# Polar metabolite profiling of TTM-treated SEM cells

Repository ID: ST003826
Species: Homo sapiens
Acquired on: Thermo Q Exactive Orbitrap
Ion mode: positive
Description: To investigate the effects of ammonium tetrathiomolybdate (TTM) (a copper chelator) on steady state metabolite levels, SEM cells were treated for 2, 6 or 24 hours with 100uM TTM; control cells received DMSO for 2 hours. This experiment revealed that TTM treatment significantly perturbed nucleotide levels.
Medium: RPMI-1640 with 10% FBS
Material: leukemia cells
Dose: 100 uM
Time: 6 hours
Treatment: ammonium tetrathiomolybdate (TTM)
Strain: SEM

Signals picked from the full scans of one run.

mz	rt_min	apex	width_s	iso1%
322.077	13.59	1.1e7	14	12
344.060	13.59	8.1e6	14	12
367.135	13.59	6.4e6	13	14
360.034	13.59	1.7e6	14	22
304.067	13.59	1.2e6	13	12
74.097	13.66	9.9e6	11	-
185.093	13.86	1.6e6	37	8
137.104	13.86	1.4e6	25	-
147.113	13.86	1.4e6	25	7
155.127	13.88	2.9e6	25	-
74.097	14.08	9.4e6	21	-
245.114	14.26	2.0e6	28	-
74.097	14.28	9.8e6	24	-
175.119	14.39	7.0e7	28	7
185.128	14.41	1.9e7	31	-
139.123	14.65	2.3e6	246	-
118.087	14.67	2.8e6	348	-
74.097	15.04	8.1e6	5	-
74.097	15.24	8.1e6	6	-
74.097	15.70	9.3e6	6	-
113.071	15.86	1.4e7	73	-
74.097	16.03	1.1e7	40	-
171.113	16.15	2.3e6	248	9
144.983	16.15	1.1e6	201	5
74.097	16.89	8.7e6	6	-
74.097	16.99	9.8e6	12	-
74.097	17.11	1.0e7	16	-
128.954	17.85	1.7e6	31	-
74.097	17.99	1.1e7	11	-
74.097	18.05	1.0e7	6	-
74.097	18.17	8.3e6	5	-
128.954	18.27	5.0e7	5	-
128.948	18.38	1.9e6	21	-
128.949	18.42	2.9e6	13	-
130.958	18.48	2.4e6	10	-
208.939	18.50	9.7e6	25	-
844.777	18.50	1.1e6	20	-
636.794	18.52	5.3e6	18	-
296.918	18.52	5.1e6	24	-
614.812	18.52	5.1e6	18	10
